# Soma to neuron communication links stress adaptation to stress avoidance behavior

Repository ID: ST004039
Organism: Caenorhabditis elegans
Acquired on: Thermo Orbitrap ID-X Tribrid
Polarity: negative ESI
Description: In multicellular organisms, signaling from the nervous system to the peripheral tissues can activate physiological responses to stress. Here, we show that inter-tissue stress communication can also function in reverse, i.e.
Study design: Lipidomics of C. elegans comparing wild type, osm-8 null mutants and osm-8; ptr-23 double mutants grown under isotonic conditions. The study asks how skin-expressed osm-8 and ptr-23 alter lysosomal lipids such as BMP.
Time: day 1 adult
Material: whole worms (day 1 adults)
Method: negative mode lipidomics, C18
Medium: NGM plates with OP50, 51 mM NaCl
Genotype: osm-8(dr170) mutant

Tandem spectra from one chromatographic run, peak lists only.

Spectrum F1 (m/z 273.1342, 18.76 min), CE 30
[273.1362, 100%], [213.0771, 75%], [59.0140, 47%], [87.0090, 40%], [139.0768, 24%], [169.0877, 20%]

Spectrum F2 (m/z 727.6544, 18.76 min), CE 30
[667.6389, 100%], [425.4177, 16%], [666.6426, 15%], [424.4142, 10%], [253.2174, 9%], [437.4173, 7%], [100.9336, 6%]

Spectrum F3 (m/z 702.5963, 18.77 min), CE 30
[665.6244, 100%], [158.9755, 98%], [86.0996, 85%], [257.9908, 77%], [93.9265, 77%]

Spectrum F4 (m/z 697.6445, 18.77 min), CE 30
[697.6548, 100%], [384.3565, 9%], [383.3533, 8%], [412.3874, 7%], [427.3992, 6%], [411.3866, 6%], [455.4315, 5%], [439.4008, 5%], [454.4294, 4%], [637.6218, 4%]

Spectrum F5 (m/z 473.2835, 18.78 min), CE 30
[473.2835, 100%], [59.0138, 26%], [81.8842, 9%]

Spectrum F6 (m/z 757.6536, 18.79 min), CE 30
[697.6548, 100%], [698.6578, 8%], [696.6499, 8%], [412.3876, 7%], [121.0291, 6%], [411.3870, 5%], [455.4300, 4%], [384.3567, 4%], [383.3551, 4%], [439.3991, 3%]

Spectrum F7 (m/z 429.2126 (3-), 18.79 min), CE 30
[153.0913, 100%], [1205.1925, 99%], [668.9924, 99%], [168.7118, 99%], [1029.8335, 98%], [500.5003, 98%], [322.5174, 97%], [369.2876, 96%], [144.3527, 93%], [157.7967, 93%]

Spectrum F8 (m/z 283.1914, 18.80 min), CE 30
[201.0251, 100%]

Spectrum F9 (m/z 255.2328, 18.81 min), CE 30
[255.2327, 100%], [173.0457, 1%], [87.0085, 1%], [172.9581, 1%]

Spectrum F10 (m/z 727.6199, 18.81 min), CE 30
[667.6419, 100%], [281.2493, 69%], [656.3687, 45%], [82.2736, 39%], [139.6788, 36%]

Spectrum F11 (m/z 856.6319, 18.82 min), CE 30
[100.9335, 100%], [158.9753, 75%], [201.7888, 6%], [585.7874, 6%], [310.9919, 5%]

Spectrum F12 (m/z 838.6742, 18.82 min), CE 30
[141.0169, 100%], [696.6487, 36%], [120.0437, 14%], [224.2099, 14%], [825.2023, 11%], [233.9101, 11%], [128.9673, 11%]

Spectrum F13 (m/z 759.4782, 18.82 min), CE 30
[303.2331, 100%], [698.6549, 38%], [305.2477, 35%], [279.2330, 31%], [152.9962, 21%], [277.2181, 17%], [304.2373, 16%], [699.6660, 14%], [439.2269, 10%], [642.1461, 6%]

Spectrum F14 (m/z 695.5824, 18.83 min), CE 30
[635.6177, 100%], [454.4289, 45%], [411.3834, 39%], [393.3918, 30%], [466.4246, 23%], [100.9339, 22%], [383.3570, 19%], [365.3787, 17%], [438.3950, 15%], [158.9753, 15%]

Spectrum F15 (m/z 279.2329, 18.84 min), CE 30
[279.2330, 100%], [99.3679, 12%], [127.0493, 10%], [98.7130, 10%], [71.6062, 9%], [214.3832, 9%]

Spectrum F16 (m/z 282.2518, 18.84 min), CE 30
[282.2519, 100%], [201.0257, 8%], [115.8875, 6%], [179.1416, 6%]

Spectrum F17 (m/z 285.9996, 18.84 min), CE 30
[59.0139, 100%], [122.8401, 21%], [77.9460, 20%], [167.0348, 20%]

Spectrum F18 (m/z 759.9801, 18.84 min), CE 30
[303.2338, 100%], [305.2488, 36%], [279.2315, 33%], [152.9951, 27%], [304.2374, 22%], [277.2182, 21%], [280.2379, 8%], [278.2200, 7%], [712.0525, 7%], [439.2259, 6%]

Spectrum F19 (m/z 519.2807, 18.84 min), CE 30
[59.0138, 100%], [61.9884, 67%], [87.0082, 67%], [482.1620, 57%], [381.0392, 53%]

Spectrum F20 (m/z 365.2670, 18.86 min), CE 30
[283.2639, 100%], [201.0256, 15%], [59.0139, 15%], [365.2692, 10%]

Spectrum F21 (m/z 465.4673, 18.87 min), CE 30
[465.4680, 100%], [59.0138, 35%], [405.2862, 13%], [61.9883, 7%], [73.9606, 3%], [334.9311, 3%]

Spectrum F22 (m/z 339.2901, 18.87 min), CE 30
[339.2868, 100%], [61.1768, 15%], [124.7792, 14%], [181.7567, 14%], [183.6768, 14%], [92.6524, 13%], [183.6994, 13%], [105.5877, 13%], [71.8134, 13%], [311.2292, 13%]

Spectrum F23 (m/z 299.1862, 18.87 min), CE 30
[217.0038, 100%], [59.0138, 94%], [290.7459, 20%], [111.1226, 20%]

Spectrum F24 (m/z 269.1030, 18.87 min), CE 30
[101.0058, 100%], [131.1708, 98%], [85.9594, 90%]

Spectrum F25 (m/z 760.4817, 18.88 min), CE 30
[303.2335, 100%], [305.2470, 45%], [304.2368, 31%], [279.2321, 28%], [152.9959, 23%], [277.2175, 20%], [439.2253, 13%], [306.2522, 13%], [95.8697, 10%]

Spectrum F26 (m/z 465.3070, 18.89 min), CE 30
[59.0138, 100%], [405.2887, 31%], [61.9883, 20%], [77.9285, 9%]

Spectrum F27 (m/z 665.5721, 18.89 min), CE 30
[545.8173, 100%], [379.5880, 90%], [528.5693, 83%]

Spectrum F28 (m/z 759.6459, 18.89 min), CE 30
[303.2333, 100%], [305.2482, 41%], [277.2181, 30%], [152.9960, 26%], [279.2324, 23%], [304.2373, 19%], [311.0195, 10%], [121.0291, 9%], [105.1002, 9%], [182.0431, 8%]

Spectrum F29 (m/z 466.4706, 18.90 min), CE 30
[466.4705, 100%], [59.0138, 62%], [61.9883, 34%], [434.9025, 12%], [160.1167, 12%]

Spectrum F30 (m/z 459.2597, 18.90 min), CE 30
[59.0139, 100%], [283.1840, 29%], [353.8282, 27%], [272.0945, 27%], [104.8490, 26%], [342.2226, 25%], [196.1127, 25%], [324.9556, 24%], [54.0272, 24%]

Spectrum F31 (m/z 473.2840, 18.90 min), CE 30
[473.2842, 100%], [59.0138, 40%], [71.0316, 9%], [203.8934, 9%], [172.0721, 8%]

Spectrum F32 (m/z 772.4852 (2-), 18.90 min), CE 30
[303.2329, 100%], [305.2483, 38%], [152.9961, 18%], [304.2370, 15%], [439.2246, 14%], [306.2537, 6%], [441.2417, 4%], [1234.5999, 2%], [259.2416, 2%]

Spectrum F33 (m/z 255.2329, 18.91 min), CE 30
[255.2326, 100%], [173.0455, 1%]

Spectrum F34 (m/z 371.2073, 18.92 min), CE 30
[59.0138, 100%], [371.2098, 65%], [87.0085, 50%], [337.2703, 46%], [101.9196, 42%]

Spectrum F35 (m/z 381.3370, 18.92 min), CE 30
[381.3388, 100%], [217.0033, 77%], [61.9883, 44%], [240.2022, 24%], [158.0528, 22%], [341.3211, 22%]

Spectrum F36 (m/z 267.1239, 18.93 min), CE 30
[110.2342, 100%], [62.6434, 89%], [137.2203, 85%], [109.3275, 79%], [58.2472, 78%]

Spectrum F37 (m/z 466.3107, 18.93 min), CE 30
[61.9885, 100%], [59.0138, 97%], [298.0050, 27%], [320.0658, 26%], [210.1736, 24%], [59.0604, 22%]

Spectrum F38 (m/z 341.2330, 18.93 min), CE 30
[112.9853, 100%], [59.0138, 66%], [341.2312, 62%], [131.8275, 37%]

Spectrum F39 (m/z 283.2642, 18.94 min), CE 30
[283.2642, 100%], [201.0255, 1%]

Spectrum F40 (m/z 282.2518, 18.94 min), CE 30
[282.2514, 100%], [201.0247, 9%]

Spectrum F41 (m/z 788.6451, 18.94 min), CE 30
[288.2931, 100%], [283.2272, 34%], [322.3335, 33%], [134.8565, 31%], [161.9174, 29%]

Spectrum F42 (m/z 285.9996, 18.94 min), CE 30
[59.0138, 100%], [157.9406, 16%], [81.0683, 16%], [88.0514, 15%], [77.0833, 15%]

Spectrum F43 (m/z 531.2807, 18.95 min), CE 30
[59.0140, 100%], [311.8747, 69%], [169.0876, 58%]

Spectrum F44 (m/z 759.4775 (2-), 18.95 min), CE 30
[303.2325, 100%], [305.2495, 48%], [152.9961, 36%], [304.2363, 33%], [277.2190, 28%], [279.2329, 27%], [158.9754, 14%], [151.9416, 14%]

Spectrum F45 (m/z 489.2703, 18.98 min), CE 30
[59.0139, 100%], [164.0417, 39%], [97.0658, 37%], [65.0514, 34%], [171.9578, 31%]

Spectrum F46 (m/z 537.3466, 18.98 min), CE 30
[59.0139, 100%], [61.9885, 58%], [58.0993, 41%], [442.6931, 41%], [247.6741, 37%]

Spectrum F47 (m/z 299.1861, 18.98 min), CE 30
[217.0024, 100%], [59.0139, 82%], [281.2132, 24%], [64.9346, 19%], [86.9094, 18%]

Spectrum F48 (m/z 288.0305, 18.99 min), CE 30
[59.0139, 100%], [227.9731, 16%], [203.9730, 15%], [228.9806, 4%]

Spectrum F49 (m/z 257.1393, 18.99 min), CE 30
[257.1413, 100%], [87.0089, 41%], [97.0663, 35%], [195.1028, 35%], [153.0916, 34%], [250.0031, 30%]

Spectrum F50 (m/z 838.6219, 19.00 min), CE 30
[100.9334, 100%], [158.9755, 69%], [562.6002, 5%], [356.4234, 4%], [618.6848, 4%]

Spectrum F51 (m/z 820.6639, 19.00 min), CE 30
[141.0171, 100%], [90.8270, 15%], [410.3482, 14%], [206.3624, 13%], [518.2484, 11%]

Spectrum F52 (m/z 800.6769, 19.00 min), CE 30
[121.0295, 100%], [678.6365, 77%], [250.0207, 9%], [141.8618, 9%], [120.1337, 9%], [724.5352, 9%]

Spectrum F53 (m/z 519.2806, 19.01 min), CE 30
[121.3613, 100%], [78.3772, 83%], [298.6809, 83%], [348.3538, 83%], [270.8369, 80%], [69.6687, 77%]

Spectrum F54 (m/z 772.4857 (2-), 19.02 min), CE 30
[303.2326, 100%], [711.6699, 45%], [305.2484, 44%], [712.6742, 27%], [152.9961, 19%], [439.2276, 12%], [304.2375, 11%], [1123.3756, 4%], [400.5854, 4%], [306.2540, 4%]

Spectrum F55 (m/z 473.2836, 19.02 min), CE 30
[473.2833, 100%], [59.0139, 28%], [61.9884, 12%], [198.1880, 9%], [157.1898, 9%], [386.2520, 7%]

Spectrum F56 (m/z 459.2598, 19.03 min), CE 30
[59.0139, 100%], [432.3809, 33%], [95.8627, 29%], [171.1660, 28%], [246.7837, 26%], [126.8672, 25%], [300.3439, 24%], [149.9044, 21%]

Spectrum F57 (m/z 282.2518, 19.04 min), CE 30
[282.2525, 100%], [201.0256, 11%], [51.0527, 8%], [82.7494, 7%]

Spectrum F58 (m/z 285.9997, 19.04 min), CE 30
[59.0138, 100%], [203.0953, 19%]

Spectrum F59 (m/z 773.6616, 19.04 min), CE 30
[303.2328, 100%], [305.2476, 62%], [304.2368, 49%], [152.9962, 22%], [713.6768, 21%], [306.2510, 14%], [712.6731, 11%], [439.2285, 10%], [110.9295, 10%], [100.9337, 9%]

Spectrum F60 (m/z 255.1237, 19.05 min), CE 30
[173.0453, 100%]

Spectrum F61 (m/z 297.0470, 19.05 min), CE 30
[59.0140, 100%]

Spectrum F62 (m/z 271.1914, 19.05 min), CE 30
[271.1942, 100%], [59.0138, 84%], [87.0086, 61%], [211.9198, 57%], [254.0998, 55%], [158.0403, 48%], [90.9558, 45%]

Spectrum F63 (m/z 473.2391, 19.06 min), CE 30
[59.0141, 100%], [87.0088, 39%], [94.0664, 38%], [225.0698, 36%], [161.0622, 33%]

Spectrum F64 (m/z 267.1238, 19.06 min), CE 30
[56.5609, 100%]

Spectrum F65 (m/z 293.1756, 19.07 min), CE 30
[193.1604, 100%], [293.1782, 53%], [249.1877, 44%], [85.5128, 20%], [51.7587, 20%], [233.5284, 19%], [104.6407, 18%], [70.7827, 18%]

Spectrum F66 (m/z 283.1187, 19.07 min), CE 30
[201.0247, 100%]

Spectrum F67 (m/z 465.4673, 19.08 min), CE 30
[59.0138, 100%], [465.4696, 85%], [405.2867, 35%], [61.9884, 13%]

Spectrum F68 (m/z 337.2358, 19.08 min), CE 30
[255.2317, 100%], [116.6034, 17%], [173.0471, 16%], [96.8364, 16%], [59.0136, 16%], [121.4867, 15%], [309.3912, 15%]

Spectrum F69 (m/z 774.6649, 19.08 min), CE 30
[715.5906, 100%], [305.2467, 46%], [651.4857, 41%], [184.0072, 35%], [83.0784, 34%], [527.3301, 33%]

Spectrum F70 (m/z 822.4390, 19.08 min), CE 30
[167.8521, 100%], [163.5881, 95%], [133.5673, 94%], [606.5427, 91%], [235.3901, 89%], [235.0224, 84%]

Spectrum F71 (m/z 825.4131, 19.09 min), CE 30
[100.9340, 100%], [145.0500, 93%], [112.9857, 68%], [281.2492, 65%], [87.0088, 57%], [143.0712, 56%], [189.9995, 44%]

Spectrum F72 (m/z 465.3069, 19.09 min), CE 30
[59.0138, 100%], [405.2867, 33%], [61.9885, 10%], [392.2929, 8%]

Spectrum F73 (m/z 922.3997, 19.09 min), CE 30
[100.9335, 100%], [158.9754, 42%], [410.8062, 6%], [138.8638, 6%], [328.9714, 5%], [298.2856, 5%], [127.8253, 5%]

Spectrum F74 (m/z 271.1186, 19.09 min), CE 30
[271.1209, 100%], [59.0139, 65%], [211.9195, 39%], [96.9266, 30%], [120.8385, 27%]

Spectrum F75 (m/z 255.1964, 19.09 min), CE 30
[255.1987, 100%], [131.8494, 8%]

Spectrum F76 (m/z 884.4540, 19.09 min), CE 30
[121.0294, 100%], [122.0332, 2%], [624.4118, 2%], [197.1088, 2%], [224.7613, 2%]

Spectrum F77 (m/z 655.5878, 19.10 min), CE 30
[238.2095, 100%], [75.1860, 89%], [104.6204, 86%]

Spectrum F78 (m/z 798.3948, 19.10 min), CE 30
[656.7523, 100%], [264.7090, 87%], [115.1418, 86%], [97.7539, 82%], [137.2588, 80%], [111.4052, 77%]

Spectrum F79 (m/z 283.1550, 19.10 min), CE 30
[201.0257, 100%], [283.1574, 69%]

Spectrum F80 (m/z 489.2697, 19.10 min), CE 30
[87.0088, 100%], [59.0139, 92%], [61.9883, 63%], [253.0720, 55%]

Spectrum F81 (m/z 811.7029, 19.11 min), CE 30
[672.3787, 100%], [304.0765, 95%], [135.5054, 89%]

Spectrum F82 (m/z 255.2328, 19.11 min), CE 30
[255.2327, 100%], [173.0461, 1%]

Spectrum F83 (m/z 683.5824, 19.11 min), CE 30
[300.9328, 100%], [121.8254, 96%], [96.8598, 92%], [88.8607, 87%]

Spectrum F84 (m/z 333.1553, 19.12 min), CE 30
[59.0138, 100%], [333.1528, 51%], [87.0088, 51%], [113.0607, 49%], [148.9720, 31%], [227.9414, 31%]

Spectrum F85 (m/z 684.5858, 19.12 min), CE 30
[318.8940, 100%], [138.1872, 91%], [115.8214, 80%], [110.8317, 75%]

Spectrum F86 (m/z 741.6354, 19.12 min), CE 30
[681.6554, 100%], [680.6509, 20%], [281.2475, 13%], [270.7482, 7%], [507.6020, 7%], [439.4350, 7%], [568.7400, 6%], [254.2702, 6%]

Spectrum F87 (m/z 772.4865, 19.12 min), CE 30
[303.2328, 100%], [305.2478, 54%], [152.9953, 18%], [304.2359, 17%], [712.6914, 11%], [258.9175, 11%], [217.0414, 9%], [535.7586, 9%], [461.0002, 9%]

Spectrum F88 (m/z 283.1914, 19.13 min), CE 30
[201.0259, 100%], [83.0502, 89%]

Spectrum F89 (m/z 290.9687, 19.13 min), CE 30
[61.9882, 100%], [59.0140, 39%], [127.0012, 28%], [173.0319, 20%], [58.9280, 18%], [141.0161, 16%], [124.1050, 16%]

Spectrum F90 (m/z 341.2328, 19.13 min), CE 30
[112.9856, 100%], [341.2317, 66%], [259.1200, 46%], [87.0091, 43%], [59.0140, 42%], [87.0408, 39%], [333.1228, 36%], [83.9986, 32%]

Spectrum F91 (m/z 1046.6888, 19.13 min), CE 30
[283.2642, 100%], [167.7733, 18%], [123.1859, 14%]

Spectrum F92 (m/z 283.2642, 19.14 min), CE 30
[283.2642, 100%], [201.0257, 1%]

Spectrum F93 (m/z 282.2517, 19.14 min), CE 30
[282.2514, 100%], [63.8575, 7%], [86.0020, 7%], [57.2556, 7%], [217.5329, 7%], [79.1991, 6%], [54.3226, 6%]

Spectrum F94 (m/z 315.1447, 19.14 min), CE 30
[59.0139, 100%], [315.1458, 36%]

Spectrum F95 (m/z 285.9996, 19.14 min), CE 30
[59.0139, 100%], [99.0632, 13%], [203.0930, 12%]

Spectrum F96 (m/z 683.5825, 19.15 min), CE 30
[150.9203, 100%], [267.7034, 98%], [160.0851, 95%], [94.9635, 92%]

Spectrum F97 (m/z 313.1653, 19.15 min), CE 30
[59.0139, 100%], [91.0223, 83%], [313.1686, 51%]

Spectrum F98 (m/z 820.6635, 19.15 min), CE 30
[141.0168, 100%], [322.9797, 7%], [100.0675, 6%], [111.0715, 6%]

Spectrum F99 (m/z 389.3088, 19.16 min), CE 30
[59.0138, 100%], [369.2842, 3%]

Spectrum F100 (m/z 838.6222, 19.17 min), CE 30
[100.9335, 100%], [158.9756, 63%], [97.0657, 10%], [373.1467, 7%], [351.0785, 6%], [173.9356, 6%], [342.8941, 5%], [133.9605, 5%], [184.0588, 5%]
